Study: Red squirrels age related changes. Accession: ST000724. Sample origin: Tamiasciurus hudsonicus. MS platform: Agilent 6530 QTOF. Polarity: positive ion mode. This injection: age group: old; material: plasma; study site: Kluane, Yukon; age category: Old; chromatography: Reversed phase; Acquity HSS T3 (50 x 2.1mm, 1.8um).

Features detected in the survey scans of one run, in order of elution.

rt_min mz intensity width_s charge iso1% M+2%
3.69 159.091 1.9e4 7 - - -
3.69 146.061 1.6e4 7 - - -
3.69 132.084 1.1e4 6 - - -
3.69 161.085 8.1e3 7 1 16 -
3.69 131.064 4.0e3 8 - - -
3.70 144.079 7.9e3 7 - - -
3.70 143.071 6.4e3 8 - - -
3.70 133.080 5.1e3 7 - - -
3.73 382.179 7.2e3 5 1 28 -
3.78 363.201 5.8e3 5 1 27 -
3.83 304.175 3.4e3 8 1 31 -
3.85 139.073 1.2e4 5 1 9 -
3.87 197.128 4.4e3 6 - - -
3.91 59.050 5.3e3 5 - - -
3.92 205.047 3.3e3 8 - - -
3.93 188.127 8.3e3 5 1 16 -
3.95 182.985 4.4e3 101 - - -
3.97 155.068 4.5e3 5 - - -
3.98 115.076 6.2e3 5 - - -
3.98 118.086 5.3e3 50 1 11 -
4.03 158.082 7.2e3 6 - - -
4.03 180.064 6.4e3 6 - - -
4.03 83.050 3.9e3 6 - - -
4.10 153.053 3.7e3 6 - - -
4.11 304.103 1.2e4 9 1 15 -
4.11 163.016 9.0e3 10 2 18 -
4.11 183.529 5.8e3 10 - - -
4.12 159.026 3.8e3 3 - - -
4.17 447.199 3.6e3 5 1 26 -
4.17 213.112 3.3e3 5 - - -
4.17 235.095 2.1e4 6 1 15 -
4.17 195.103 8.4e3 6 1 19 -
4.17 214.052 3.8e3 7 - - -
4.18 177.090 5.1e3 6 - - -
4.19 181.083 7.2e3 6 1 18 -
4.19 192.069 3.6e3 7 - - -
4.21 247.144 8.3e3 5 1 19 -
4.23 187.094 4.7e3 6 - - -
4.27 236.128 1.5e4 5 1 15 -
4.27 126.976 3.6e3 41 - - -
4.38 220.119 3.3e3 5 - - -
4.39 182.079 3.4e3 11 - - -
4.41 189.018 3.7e3 5 - - -
4.42 211.059 4.7e3 7 - - -
4.46 135.101 4.1e3 5 - - -
4.47 157.084 1.4e4 5 - - -
4.48 210.045 4.7e3 8 - - -
4.50 146.062 4.0e3 7 - - -
4.50 226.017 3.7e3 7 - - -
4.51 195.064 5.3e3 6 - - -
4.52 225.103 8.9e3 4 - - -
4.52 175.035 3.3e3 10 - - -
4.56 223.065 7.0e3 4 - - -
4.57 245.046 1.2e4 6 1 13 6
4.57 298.097 1.0e4 5 1 15 8
4.58 508.271 3.8e3 3 1 33 -
4.59 198.045 4.3e3 5 - - -
4.59 424.213 3.6e3 3 - - -
4.59 97.038 3.5e3 6 - - -
4.60 414.183 5.9e3 4 1 23 37
4.67 246.170 2.0e4 5 1 17 -
4.69 151.073 9.5e3 5 - - -
4.69 248.118 7.7e3 8 - - -
4.69 111.081 3.3e3 4 - - -
4.72 261.145 1.6e4 6 1 16 -
4.74 155.069 8.5e3 8 1 14 -
4.75 169.083 5.0e3 18 - - -
4.75 169.046 3.6e3 4 - - -
4.78 166.052 3.3e3 5 - - -
4.78 126.977 3.3e3 25 - - -
4.82 153.052 3.7e3 8 - - -
4.84 185.078 3.3e3 15 - - -
4.89 210.044 5.2e3 9 - - -
4.89 175.034 3.4e3 9 - - -
4.90 226.017 3.4e3 10 1 22 -
4.92 381.106 4.7e3 5 1 30 -
4.92 155.013 4.4e3 7 - - -
4.93 235.097 3.3e3 11 - - -
4.96 261.041 2.0e4 5 - - -
4.96 239.149 8.1e3 5 1 15 -
4.96 266.138 3.5e3 5 - - -
4.97 130.159 1.7e4 5 1 10 -
4.97 239.060 4.4e3 4 - - -
5.00 366.126 9.8e3 5 1 20 9
5.00 143.033 3.3e3 4 - - -
5.02 138.054 3.3e3 4 - - -
5.03 183.099 4.9e3 11 - - -
5.10 126.977 3.7e3 34 - - -
5.15 275.140 1.6e4 5 1 21 57
5.17 295.130 6.1e3 6 1 19 -
5.27 259.087 8.0e3 5 1 17 -
5.28 235.095 9.0e3 5 1 17 -
5.28 195.102 4.9e3 5 1 16 -
5.35 84.960 1.0e4 101 - - -
5.43 182.996 3.3e3 2 - - -
5.48 274.083 5.2e3 5 - - -
5.48 273.077 3.7e3 5 - - -
5.48 206.058 1.6e4 6 - - -
5.48 93.055 1.1e4 6 1 10 -
5.49 138.063 1.7e4 6 - - -
5.50 120.054 1.5e4 6 - - -
5.56 182.994 4.2e3 8 - - -
5.60 126.986 3.4e3 14 - - -
5.66 218.144 3.4e3 4 - - -
5.67 115.080 7.6e3 5 - - -
5.67 69.075 4.2e3 6 1 11 -
5.67 200.134 4.0e3 5 - - -
5.67 217.045 3.5e3 4 - - -
5.68 155.073 1.2e4 5 - - -
5.68 61.012 5.3e3 5 - - -
5.70 118.087 4.1e3 333 - - -
5.78 216.066 2.0e4 5 1 11 3
5.78 76.042 8.5e3 5 - - -
5.78 195.092 4.9e3 4 - - -
5.78 323.077 3.5e3 6 - - -
5.88 183.065 1.8e4 5 1 8 -
5.88 143.071 4.5e3 6 - - -
5.89 125.060 3.7e3 5 - - -
5.97 197.081 4.0e3 6 - - -
5.99 213.109 3.5e3 10 - - -
6.08 257.101 5.4e3 5 - - -
6.12 126.978 3.8e3 64 - - -
6.13 283.176 1.1e4 5 1 17 -
6.13 300.203 4.9e3 4 1 21 -
6.13 161.066 3.8e3 4 - - -
6.14 158.005 4.0e3 195 - - -
6.21 227.091 6.6e3 8 - - -
6.23 211.097 3.3e3 2 - - -
6.39 260.187 6.6e3 4 - - -
6.45 233.093 1.0e4 6 1 17 -
6.45 203.139 6.0e3 6 1 17 -
6.46 137.061 6.4e3 5 - - -
6.46 169.086 6.4e3 10 1 17 -
6.46 255.077 3.8e3 6 - - -
6.51 114.128 9.4e3 5 1 10 -
6.51 385.127 6.7e3 5 1 22 -
6.51 171.100 3.8e3 9 - - -
6.51 317.141 3.7e3 6 1 28 -
6.52 380.172 4.7e3 5 1 29 -
6.55 187.097 4.0e3 6 - - -
6.56 209.080 8.3e3 10 - - -
6.62 251.104 1.6e4 5 1 16 -
6.66 202.145 6.6e3 5 1 17 -
6.68 107.049 8.6e3 5 1 9 -
6.68 189.054 7.8e3 5 1 12 -
6.68 149.060 4.2e3 5 - - -
6.72 126.977 3.8e3 7 - - -
6.74 329.139 6.8e3 5 1 23 -
6.74 274.176 4.5e3 6 - - -
6.75 369.132 7.7e3 5 1 26 7
6.75 364.175 5.5e3 5 1 28 -
6.79 139.112 1.3e4 4 1 12 -
6.83 446.231 3.6e3 4 1 31 -
6.90 143.070 3.6e3 6 - - -
6.91 183.064 7.1e3 5 - - -
6.93 273.182 1.1e4 5 - - -
6.98 255.128 6.8e3 5 1 20 -
7.13 215.135 5.6e3 5 - - -
7.16 327.202 1.3e4 4 1 16 -
7.16 344.229 1.3e4 4 1 14 -
7.19 297.139 8.8e3 4 1 21 -
7.34 174.112 1.2e4 5 1 12 -
7.34 128.107 5.4e3 5 - - -
7.34 132.102 4.1e3 6 - - -
7.34 156.102 3.9e3 5 - - -
7.34 216.159 3.7e3 5 - - -
7.35 196.095 1.1e4 5 1 18 -
7.44 215.126 6.9e3 5 - - -
7.49 181.084 3.8e3 6 - - -
7.53 167.014 3.4e3 118 - - -
7.56 283.133 1.6e4 5 1 21 12
7.56 329.140 1.1e4 5 1 21 -
7.57 311.129 6.4e3 6 1 19 -
7.58 206.081 7.9e3 5 - - -
7.59 228.064 4.5e3 6 - - -
7.59 215.126 3.6e3 7 - - -
7.64 116.030 3.3e3 194 - - -
7.69 241.105 1.0e4 4 - - -
7.69 183.102 7.1e3 5 1 12 -
7.69 201.112 4.4e3 5 - - -
7.75 377.147 9.9e3 4 1 23 -
7.82 147.058 1.9e4 5 1 13 3
7.82 146.062 6.7e3 5 - - -
7.88 170.118 4.3e3 6 - - -
7.89 208.098 1.2e4 5 - - -
7.89 230.080 1.1e4 5 1 14 -
7.89 210.111 4.5e3 5 - - -
7.91 227.090 1.6e4 5 1 10 -
7.91 187.097 6.0e3 5 - - -
7.93 241.105 7.2e3 12 - - -
8.01 158.999 4.1e3 144 - - -
8.06 407.219 4.0e3 4 1 33 -
8.07 388.255 1.4e4 4 1 20 -
8.07 371.228 1.1e4 4 1 16 -
8.08 128.107 4.7e3 8 1 13 -
8.12 247.109 1.4e4 6 1 17 6
8.12 269.092 7.6e3 5 - - -
8.27 126.978 4.6e3 102 - - -
8.30 158.044 5.1e3 5 - - -
8.31 523.181 3.7e3 5 1 35 85
